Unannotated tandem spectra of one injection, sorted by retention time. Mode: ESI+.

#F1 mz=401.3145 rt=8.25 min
strong (>30%): 401.3141
medium (5-30%): 337.2014 184.0747
weak (<5%): 399.2990 355.2122 320.2004 313.2060 163.0172

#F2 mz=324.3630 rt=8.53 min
strong (>30%): 324.3623
medium (5-30%): 322.3488

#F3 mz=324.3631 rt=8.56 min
strong (>30%): 324.3626
medium (5-30%): 322.3461

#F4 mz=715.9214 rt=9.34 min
strong (>30%): 577.5205 306.2780 184.0738
medium (5-30%): 713.4949 601.5143 578.5228 575.5038 520.5062 339.2854 313.2750 307.2849 282.2775 265.2777 265.2550 264.2710 204.0869 186.0760 144.0662 138.0545 126.0551
weak (<5%): 621.4816 263.2347

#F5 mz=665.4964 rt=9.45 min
strong (>30%): 665.4968
medium (5-30%): 663.4888
weak (<5%): 662.4766 622.0358 409.2600 353.2304 313.2729 277.2097 262.2505 184.0730

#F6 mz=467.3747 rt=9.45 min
strong (>30%): 467.3795 184.0734 109.0998

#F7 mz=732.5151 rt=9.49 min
strong (>30%): 574.4911 573.4892
medium (5-30%): 615.4951 575.4976 317.2448 304.2669 261.2200 184.0747 135.1166
weak (<5%): 597.4146 335.2591 313.2730 239.2383 149.1263

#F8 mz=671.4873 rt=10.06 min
strong (>30%): 671.4862 184.0730
medium (5-30%): 576.5036 575.5045 335.2211
weak (<5%): 669.4620 577.5087 571.4643 494.4996 391.2471 337.2720 337.2355 313.2733 239.2362 185.0747 184.0284

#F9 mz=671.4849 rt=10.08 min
strong (>30%): 671.4860 575.5042 184.0732
medium (5-30%): 669.4706 576.5074 494.4906 391.2412 337.2712 313.2756 259.2045
weak (<5%): 668.4610 571.4689 512.5065 495.4961 335.2238 241.1933 161.1294 155.0098 149.1304 147.1160 123.1168 95.0863

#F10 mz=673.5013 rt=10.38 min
strong (>30%): 673.5025 184.0739
medium (5-30%): 671.4857 576.5085 575.5006 335.2184
weak (<5%): 670.4702 577.5195 573.4904 392.2511 391.2419 339.2895 337.2376 313.2763 263.2344 155.0135 109.1022

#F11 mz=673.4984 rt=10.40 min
strong (>30%): 673.5007
medium (5-30%): 671.4818 576.5025 575.5035 335.2183 184.0733
weak (<5%): 670.4596 578.5161 577.5103 574.4827 573.4870 573.4448 535.4270 391.2477 339.2855 337.2695 313.2752 264.2403 263.2347 239.2379 161.1312 109.1012

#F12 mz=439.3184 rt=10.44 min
strong (>30%): 173.0204
medium (5-30%): 439.3214 420.3818 191.0297 174.0260
weak (<5%): 436.3061

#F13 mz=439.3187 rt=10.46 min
strong (>30%): 173.0209
medium (5-30%): 439.3171 420.3821 191.0301 174.0249
weak (<5%): 392.3848 172.9904 140.0718

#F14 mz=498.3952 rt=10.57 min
strong (>30%): 216.1381 201.1147
medium (5-30%): 495.5722 495.5316 364.3298 234.1490 217.1428 202.1162
weak (<5%): 496.5684 483.3644 482.3624 188.1066 184.0715

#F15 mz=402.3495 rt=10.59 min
strong (>30%): 402.3499 177.0914 138.0663 137.0593 136.0516
medium (5-30%): 178.0945 163.0750 150.0672
weak (<5%): 192.1125 191.1063 151.0734 149.0966 149.0615 139.0709 121.0653 109.0643 108.0572

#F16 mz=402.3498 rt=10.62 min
strong (>30%): 402.3496 177.0910 138.0662 137.0593 136.0514
medium (5-30%): 191.1068 178.0945 163.0755 150.0677 139.0702
weak (<5%): 192.1128 151.0729 149.0962 149.0591 121.0652 109.0649 108.0570

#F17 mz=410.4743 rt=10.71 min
strong (>30%): 410.4724
medium (5-30%): 189.0908
weak (<5%): 214.2498

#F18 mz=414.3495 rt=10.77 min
strong (>30%): 189.0904
medium (5-30%): 411.4766 399.3291 190.0960
weak (<5%): 412.4855 151.0777

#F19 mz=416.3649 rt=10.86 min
strong (>30%): 151.0751
medium (5-30%): 416.3658 191.1066 177.0908 152.0804 150.0674

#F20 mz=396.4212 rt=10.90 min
strong (>30%): 396.4200
medium (5-30%): 144.1366

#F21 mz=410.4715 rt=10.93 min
strong (>30%): 410.4721
medium (5-30%): 369.3920 368.3906
weak (<5%): 369.3586 186.2219

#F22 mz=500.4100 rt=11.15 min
strong (>30%): 234.1509 216.1386
medium (5-30%): 498.4181 235.1538 218.1159 217.1427 189.1189 188.1066
weak (<5%): 436.3686 364.3324

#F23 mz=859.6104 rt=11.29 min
strong (>30%): 853.5898 795.5449 737.5068 679.4652 612.4118 583.8914 583.3950 554.8767 554.3721 525.8540 525.3503 496.8301 496.3332 467.8100 467.3101 447.2922 438.2869 409.2678 389.2504 186.1245 175.1323 117.0906

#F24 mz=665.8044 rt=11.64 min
strong (>30%): 621.4147 563.3784 525.3443 496.3201 467.8110 467.3015 447.2943 438.2802 409.2679 389.2505 380.2451 313.1993 215.1474 175.1361 117.0906 115.9651
medium (5-30%): 663.4598 505.3274 429.2874 233.1742 157.1187

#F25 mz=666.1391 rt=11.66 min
strong (>30%): 664.5641 663.5698 663.5276 641.9373 583.8987 564.3788 563.3813 554.3723 506.3391 505.3356 496.3219 467.8163 467.3101 447.2925 438.2853 409.7671 389.2519 380.7469 380.2523 371.7417 157.1095 117.0908

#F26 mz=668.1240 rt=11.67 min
strong (>30%): 668.1235
medium (5-30%): 666.4587 666.2073 665.5142 622.4189 621.4239 563.3783 554.3722 525.3498 505.3371 496.8382 467.8164 467.3108 447.2903 438.7982 438.2879 409.2599 389.2538 380.2447 186.1256 157.1058 117.0927

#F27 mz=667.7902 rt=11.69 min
strong (>30%): 667.7883
medium (5-30%): 665.5328 664.5932 621.4152 563.3702 505.3381 467.8107 438.2859 409.2662 389.2516 117.0896
weak (<5%): 601.4816 525.3530 496.3298 467.3095 447.2844 380.2495 351.2307 186.1258 175.1314 157.1089

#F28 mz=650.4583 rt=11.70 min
strong (>30%): 630.4886 621.4207 583.3918 554.3721 526.3486 525.8651 525.3472 496.8349 496.3309 467.3101 447.2941 438.7872 438.2902 389.2549 117.0945
medium (5-30%): 615.4656 612.4155 563.3881 497.3322 409.2604 380.2407 175.1283

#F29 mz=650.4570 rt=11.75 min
strong (>30%): 648.4910 647.4630 630.4820 613.4147 612.9274 554.3722 526.3556 525.3529 496.8367 496.3316 467.8091 467.3108 447.2958 439.2917 409.2617 389.2550 157.1026 117.0933

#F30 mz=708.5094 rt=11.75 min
strong (>30%): 664.4568 663.4554 608.3942 607.3919 552.3351 551.3277 495.2673
medium (5-30%): 665.4625 639.4927 609.3966 553.3406 496.2661 439.2029
weak (<5%): 640.5135 440.2144

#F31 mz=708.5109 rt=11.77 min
strong (>30%): 664.4571 663.4547 608.3953 607.3918 552.3335 551.3290 495.2658
medium (5-30%): 665.4631 609.3968 553.3333 496.2723 439.2051
weak (<5%): 708.5109 497.2748

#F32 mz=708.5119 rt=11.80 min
strong (>30%): 664.4581 663.4543 608.3943 607.3914 552.3331 551.3287 495.2672
medium (5-30%): 665.4679 609.4019 553.3364 496.2726 439.2041
weak (<5%): 708.5135 497.2755 440.2096

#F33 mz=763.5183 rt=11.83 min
strong (>30%): 719.4662 623.5049 621.4860 599.5070 164.0090 101.0713
medium (5-30%): 763.5162 761.7705 761.5685 761.5129 760.5845 720.4666 692.5296 624.5097 622.4936 600.5082 439.2211 367.2136 245.2256 184.0727 120.9656 117.9579

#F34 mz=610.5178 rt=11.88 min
strong (>30%): 610.5175
weak (<5%): 610.6105 609.5018

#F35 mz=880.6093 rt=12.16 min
strong (>30%): 880.6083
medium (5-30%): 853.5867 737.5005 679.4661 612.4153 583.3904 554.8754 554.3720 525.8495 525.3500 496.8306 496.3262 467.8088 467.3109 447.2977 438.7875 438.2868 409.2595 380.2511 186.1248 175.1321 117.0892

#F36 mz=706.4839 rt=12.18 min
strong (>30%): 706.4809
medium (5-30%): 641.5136 621.4226 505.3329 496.8362 496.3269 447.2926 438.2877 409.2628
weak (<5%): 679.4673 642.5068 563.3821 525.8555 467.8206 467.3099 409.7691 389.2482 380.2438 351.2220 313.2060 186.1230 117.0907

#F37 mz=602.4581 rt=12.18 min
strong (>30%): 602.4575
medium (5-30%): 516.3489 447.2711 376.1885 323.1525 204.1048
weak (<5%): 587.4335 446.2692 391.2128 348.1601 324.3366 188.1042

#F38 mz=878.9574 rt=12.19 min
strong (>30%): 795.5459 679.4623 641.9409 641.4357 612.4155 583.3866 554.3703 525.8494 525.3519 496.8269 496.3282 467.3103 447.2903 438.2927 409.2670 307.2625 247.8299 244.1654 215.1439 186.1237 175.1330 117.0914

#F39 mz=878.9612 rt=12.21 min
strong (>30%): 853.5831 795.5453 670.9616 612.4157 583.8943 583.3917 554.8702 554.3725 525.8521 525.3540 496.3314 467.8142 467.3097 447.2955 438.2874 409.7699 409.2669 380.2457 307.2632 186.1237 175.1334 117.0920

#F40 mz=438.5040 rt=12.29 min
strong (>30%): 438.5052
medium (5-30%): 115.9622

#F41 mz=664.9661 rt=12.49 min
strong (>30%): 641.9357 641.4380 612.4085 583.3927 525.8741 525.3506 510.5620 505.3351 496.8350 496.3264 467.8185 467.3145 447.2926 438.7921 438.2868 429.2856 409.7697 409.2683 389.2521 371.2450
medium (5-30%): 415.9347 264.2716

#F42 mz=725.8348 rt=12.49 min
strong (>30%): 725.8301
medium (5-30%): 685.4408 505.3358 496.3251 447.2992 438.2894 409.2665 389.2501
weak (<5%): 680.4468 679.4498 621.4178 612.4243 583.3926 563.3787 554.8704 467.8147 467.3186 380.2458 186.1269 175.1337

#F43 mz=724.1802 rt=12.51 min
strong (>30%): 722.4863 679.4693 621.4227 583.3891 564.3834 554.3671 525.3570 505.3391 496.8325 496.3251 467.8101 467.3034 447.2669 438.2924 409.2679 389.2532 351.7288 342.2175 175.1327 115.0775 99.0802

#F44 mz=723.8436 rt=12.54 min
strong (>30%): 679.4617 621.4195 612.9210 591.4927 583.9065 563.3823 554.8764 554.3672 525.8508 525.3561 467.2957 447.2876 438.7931 438.2876 409.2695 408.2610 389.2613 380.2438 313.1981 175.1325 117.0894

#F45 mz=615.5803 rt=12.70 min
strong (>30%): 615.5804
medium (5-30%): 353.3525
weak (<5%): 602.4515 381.3797 355.3687 338.3387 336.3318

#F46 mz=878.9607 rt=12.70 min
strong (>30%): 853.5891 679.4641 641.4338 612.9185 612.4138 583.8962 583.3893 554.8675 554.3723 525.8527 525.3514 496.3295 467.3097 438.8004 438.2935 380.2481 302.2075 186.1232 175.1337
medium (5-30%): 447.2956 409.2643 157.1205

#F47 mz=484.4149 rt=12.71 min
strong (>30%): 484.4138
medium (5-30%): 481.5531 218.1197
weak (<5%): 482.5564

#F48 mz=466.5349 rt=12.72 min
strong (>30%): 466.5349
weak (<5%): 242.2877

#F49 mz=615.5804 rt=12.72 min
strong (>30%): 615.5802
medium (5-30%): 355.3692 353.3508 338.3426 336.3268
weak (<5%): 613.3934 356.3774 327.3352 72.0804

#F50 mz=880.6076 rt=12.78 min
strong (>30%): 880.6095
medium (5-30%): 641.4362 612.4184 554.8757 554.3745 525.3497 496.3289 467.3031 438.7867 438.2857 409.2683
weak (<5%): 853.5855 737.5073 641.9330 612.9186 583.3918 525.8485 467.8133 447.2975 117.0898 115.0758 99.0811

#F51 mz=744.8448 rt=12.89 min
strong (>30%): 744.8422
medium (5-30%): 737.5022 621.4168 600.5029 554.8702 525.3550 496.3349 467.8112 467.3080 447.3017 438.2819 409.2673 351.2142 117.0919
weak (<5%): 743.0037 563.3725 554.3693 505.3412 438.7897 380.2380 313.2036 247.8304

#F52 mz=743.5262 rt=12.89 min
strong (>30%): 599.5033
medium (5-30%): 743.5304 741.5708 740.6060 737.5046 679.4594 678.6169 641.4354 601.5084 600.5021 563.3810 554.3716 505.3402 496.3248 467.2997 438.7917 438.2873 380.7500 380.2414 351.2181 331.2154 117.0920

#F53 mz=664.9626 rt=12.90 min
strong (>30%): 641.4352 621.4152 612.4116 583.8885 583.3909 554.8771 554.3741 525.8493 525.3498 510.5554 506.6618 496.8344 496.3241 467.3137 455.2982 438.7870 438.2904 409.7641 409.2700 380.2459 377.2430 351.2236

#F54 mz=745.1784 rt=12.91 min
strong (>30%): 745.1788
medium (5-30%): 743.5771 737.4968 621.4169 601.5114 600.5116 554.3715 525.3513 496.3326 467.3108 447.3007 438.2891 389.2542 380.2504 351.2173 186.1244
weak (<5%): 743.4969 679.4609 678.6022 409.2686 342.2163 244.1633

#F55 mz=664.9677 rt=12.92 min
strong (>30%): 641.9374 612.4121 583.3903 554.3759 525.8602 525.3525 511.5718 510.5629 505.3392 496.3265 467.3125 438.2896 429.2825 409.2643 380.2491 351.2277 186.1249 157.1030

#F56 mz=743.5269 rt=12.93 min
strong (>30%): 600.5107 599.5063
medium (5-30%): 740.4615 737.4995 621.4160 563.3738 554.3763 525.8521 496.3276 467.8112 467.3116 448.2964 447.2917 438.2858 409.2635 389.2530 380.7497 351.2203 337.2759 313.1959 263.2364 175.1331

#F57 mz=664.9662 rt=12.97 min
strong (>30%): 641.4279 621.4301 612.4102 583.8950 583.3877 554.8676 554.3781 525.3464 496.3283 467.8151 467.3031 438.8000 438.2919 371.2396

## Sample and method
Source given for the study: food metagenome
Acquired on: maXis
Method: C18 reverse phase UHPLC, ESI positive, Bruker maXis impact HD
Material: Other_meats_based_zoo
Setting: solid material, frozen
Food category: food_source_complex
Extract: ethanol-water (19:1)
Project: GFOP - Food - Beverage - Data set 1
Keywords: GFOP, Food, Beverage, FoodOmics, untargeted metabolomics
